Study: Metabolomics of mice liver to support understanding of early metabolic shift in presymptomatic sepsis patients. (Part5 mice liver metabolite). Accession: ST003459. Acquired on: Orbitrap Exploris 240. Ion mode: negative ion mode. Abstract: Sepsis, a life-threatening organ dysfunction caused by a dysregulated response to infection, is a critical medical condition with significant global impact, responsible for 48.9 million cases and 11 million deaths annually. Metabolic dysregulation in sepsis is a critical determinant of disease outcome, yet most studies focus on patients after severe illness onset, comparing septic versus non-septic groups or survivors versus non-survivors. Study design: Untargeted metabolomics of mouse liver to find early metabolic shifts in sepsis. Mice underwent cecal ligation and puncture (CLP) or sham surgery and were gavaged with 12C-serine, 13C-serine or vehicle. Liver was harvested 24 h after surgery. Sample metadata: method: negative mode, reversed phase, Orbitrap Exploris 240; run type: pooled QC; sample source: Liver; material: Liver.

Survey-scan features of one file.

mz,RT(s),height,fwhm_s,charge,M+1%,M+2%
554.719,6,4.0e5,11,-,-,-
308.864,8,1.0e6,10,-,-,-
231.932,8,5.9e5,61,-,-,-
187.942,8,5.2e5,57,-,-,-
311.862,8,4.8e5,16,-,-,-
98.907,8,4.1e5,6,-,-,-
262.858,8,3.9e5,9,-,-,-
102.934,8,3.8e5,18,-,-,-
267.872,9,3.6e5,14,-,-,-
132.868,14,1.0e6,8,-,-,-
98.907,14,5.5e5,17,-,-,-
132.868,19,1.2e6,3,-,-,-
198.936,20,1.1e6,52,-,-,-
170.941,21,3.3e5,50,-,-,-
157.872,25,4.1e5,49,-,-,-
132.868,25,1.2e6,14,-,-,-
134.865,25,1.1e6,49,-,-,-
155.874,27,6.0e5,49,-,-,-
136.863,30,4.0e5,50,-,-,-
68.996,35,3.0e5,9,-,-,-
68.996,45,3.5e5,7,-,-,-
68.996,48,3.4e5,4,-,-,-
102.949,49,5.2e5,12,-,-,-
135.902,51,7.2e5,29,1,1,-
112.986,52,6.1e5,43,-,-,-
126.881,55,3.0e5,28,-,-,-
162.839,57,3.6e5,7,1,4,31
160.842,57,3.5e5,7,-,-,-
126.881,57,3.2e5,3,-,-,-
215.868,59,5.8e5,24,-,-,-
125.873,59,5.0e5,24,-,-,-
225.897,60,1.1e6,27,1,4,34
135.902,60,9.9e5,10,-,-,-
217.866,60,3.7e5,25,-,-,-
137.899,60,3.1e5,27,-,-,-
127.870,60,3.1e5,25,-,-,-
197.902,60,3.1e5,34,-,-,-
235.926,60,1.8e6,29,1,5,2
145.931,60,1.8e6,33,-,-,-
207.931,60,8.1e5,29,1,3,2
174.956,61,3.6e6,3,1,4,1
158.979,61,3.6e6,3,1,11,14
272.959,61,1.6e6,3,1,27,27
130.984,61,1.5e6,3,1,12,14
146.961,61,8.2e5,3,-,-,-
304.909,61,8.2e5,4,1,20,17
288.936,61,6.0e5,3,1,17,13
114.989,61,4.7e5,3,1,13,12
102.949,61,4.3e5,8,-,-,-
304.871,61,3.6e5,4,1,22,63
302.874,61,3.6e5,3,-,-,-
170.833,63,3.1e5,3,-,-,-
180.973,65,8.2e5,3,1,4,-
178.880,65,6.3e5,3,-,-,-
145.098,65,3.1e5,3,-,-,-
121.913,65,3.1e5,3,-,-,-
180.879,65,2.8e5,4,-,-,-
96.970,65,9.9e6,3,-,-,-
112.986,65,9.3e6,3,1,2,-
128.960,65,4.3e6,3,-,-,-
164.957,65,1.8e6,3,-,-,-
180.931,65,1.1e6,3,-,-,-
130.958,65,3.1e5,3,-,-,-
155.874,66,1.2e6,6,-,-,-
157.872,66,8.9e5,6,-,-,-
102.957,66,7.0e5,3,-,-,-
259.022,67,8.3e5,5,1,7,3
160.842,67,1.5e7,5,-,-,-
162.839,67,1.5e7,5,-,-,-
164.836,67,5.2e6,5,-,-,-
104.035,67,1.3e6,3,1,5,-
202.079,67,1.3e6,3,1,12,-
207.837,67,1.2e6,2,-,-,-
205.840,67,1.2e6,2,-,-,-
163.847,67,5.2e5,2,-,-,-
161.850,67,4.8e5,2,-,-,-
171.006,67,4.2e5,3,-,-,-
209.834,67,3.8e5,2,-,-,-
125.873,67,3.3e5,2,-,-,-
124.007,68,2.0e7,3,1,2,4
132.030,68,2.1e6,3,1,4,-
249.022,68,1.0e6,3,-,-,-
235.850,68,7.3e5,2,-,-,-
136.863,68,6.8e5,7,-,-,-
257.819,68,2.9e5,3,-,-,-
255.822,68,2.8e5,3,-,-,-
110.985,69,3.0e6,3,-,-,-
78.959,69,2.9e6,3,-,-,-
132.868,69,2.2e6,7,-,-,-
134.865,69,2.0e6,7,-,-,-
154.062,69,1.6e6,3,1,8,-
191.020,69,1.0e6,4,1,8,-
168.043,69,8.4e5,3,-,-,-
273.824,69,7.0e5,2,-,-,-
271.827,69,6.9e5,2,-,-,-
147.030,69,4.7e5,4,-,-,-
300.049,69,3.0e5,3,-,-,-
178.815,69,2.9e5,3,-,-,-
231.932,69,1.5e7,6,-,-,-
187.942,69,1.2e7,6,-,-,-
232.931,69,1.4e6,7,1,19,-
188.942,69,1.2e6,6,1,15,-
68.996,69,8.3e5,3,-,-,-
193.035,69,8.1e5,4,1,11,-
229.937,69,7.9e5,6,1,5,-
228.064,69,7.7e5,3,1,6,-
157.931,69,7.5e5,7,-,-,-
185.947,69,6.2e5,5,-,-,-
143.952,69,6.1e5,6,-,-,-
214.049,69,4.8e5,3,-,-,-
175.942,69,4.4e5,6,-,-,-
186.934,69,3.7e5,7,-,-,-
233.930,69,3.5e5,5,-,-,-
189.940,69,2.9e5,7,-,-,-
229.012,70,5.6e5,3,-,-,-
141.936,70,3.4e5,4,-,-,-
558.065,70,2.8e5,6,1,18,-
170.833,70,2.7e5,3,-,-,-
324.094,71,1.3e6,3,1,14,-
195.051,71,2.3e7,3,1,8,1
145.062,71,4.2e6,3,1,6,-
177.040,71,5.1e5,3,1,8,-
127.051,71,3.5e5,3,-,-,-
270.935,71,2.8e5,3,-,-,-
118.051,72,1.7e6,3,1,5,-
89.024,73,2.8e6,2,1,8,-
175.072,73,1.2e6,3,1,8,-
124.991,73,1.1e6,3,-,-,-
101.024,73,8.2e5,3,1,10,-
173.104,73,5.0e5,3,-,-,-
298.115,73,3.5e5,3,-,-,-
202.084,73,3.0e5,4,-,-,-
146.046,73,1.3e7,3,1,5,-
165.041,73,1.0e7,3,1,6,1
245.043,73,2.6e6,3,1,7,-
119.035,73,1.8e6,3,1,6,-
383.100,73,1.4e6,3,-,-,-
128.035,73,9.8e5,3,-,-,-
151.077,73,8.1e5,3,-,-,-
219.062,73,8.1e5,3,-,-,-
302.101,73,6.2e5,3,1,14,-
319.984,73,4.4e5,3,1,15,-
102.056,73,4.3e5,3,-,-,-
291.049,73,4.3e5,3,-,-,-
129.019,73,4.3e5,4,-,-,-
147.030,73,4.2e5,3,-,-,-
382.104,73,4.1e5,3,-,-,-
242.080,73,3.7e5,3,-,-,-
189.052,73,3.5e5,3,-,-,-
179.056,74,1.1e7,4,1,8,1
367.105,74,8.3e6,3,1,17,4
353.090,74,2.3e6,3,1,13,-
225.062,74,2.1e6,4,1,9,-
366.109,74,2.1e6,3,-,-,-
71.014,74,1.8e6,4,1,4,-
113.025,74,1.4e6,4,1,6,-
161.046,74,1.2e6,4,1,9,-
547.169,74,1.2e6,3,-,-,-
94.981,74,1.1e6,3,-,-,-
232.094,74,9.3e5,4,1,10,-
143.035,74,7.4e5,4,1,7,-
205.083,74,7.0e5,3,-,-,-
352.093,74,5.5e5,3,-,-,-
131.035,74,3.4e5,4,-,-,-
149.046,74,3.1e5,3,-,-,-
152.996,74,2.9e5,3,-,-,-
546.173,74,2.8e5,2,-,-,-
245.971,74,2.8e5,3,-,-,-
215.033,75,1.7e7,4,1,8,33
126.905,75,1.6e6,3,-,-,-
224.804,75,1.0e6,3,-,-,-
226.801,75,7.5e5,3,-,-,-
139.985,75,3.3e5,2,-,-,-
68.996,76,1.1e6,12,-,-,-
112.986,77,4.3e6,12,1,2,-
293.049,77,1.0e6,5,1,10,-
209.067,77,3.5e5,4,-,-,-
203.067,77,3.1e5,3,-,-,-
155.874,77,1.0e6,4,-,-,-
157.872,77,7.5e5,4,-,-,-
323.060,77,3.1e5,4,-,-,-
267.944,78,3.1e5,5,1,8,34
303.921,79,4.0e5,3,-,-,-
160.842,79,1.1e6,10,1,2,87
164.836,79,3.2e5,10,1,5,12
273.911,80,5.7e5,4,-,-,-
220.083,80,2.8e5,3,1,10,-
185.022,81,6.0e6,3,1,5,-
256.060,81,2.9e6,3,1,10,33
334.076,81,1.7e6,3,1,12,3
132.868,81,1.2e6,16,-,-,-
406.112,81,1.1e6,3,1,14,-
283.078,81,4.7e5,3,1,9,4
309.887,81,3.4e5,3,-,-,-
110.985,81,3.0e5,2,-,-,-
274.919,81,2.8e5,3,-,-,-
157.037,82,1.2e6,3,1,6,-
178.978,83,9.5e5,19,-,-,-
189.088,83,4.3e5,3,-,-,-
215.160,83,4.1e5,3,-,-,-
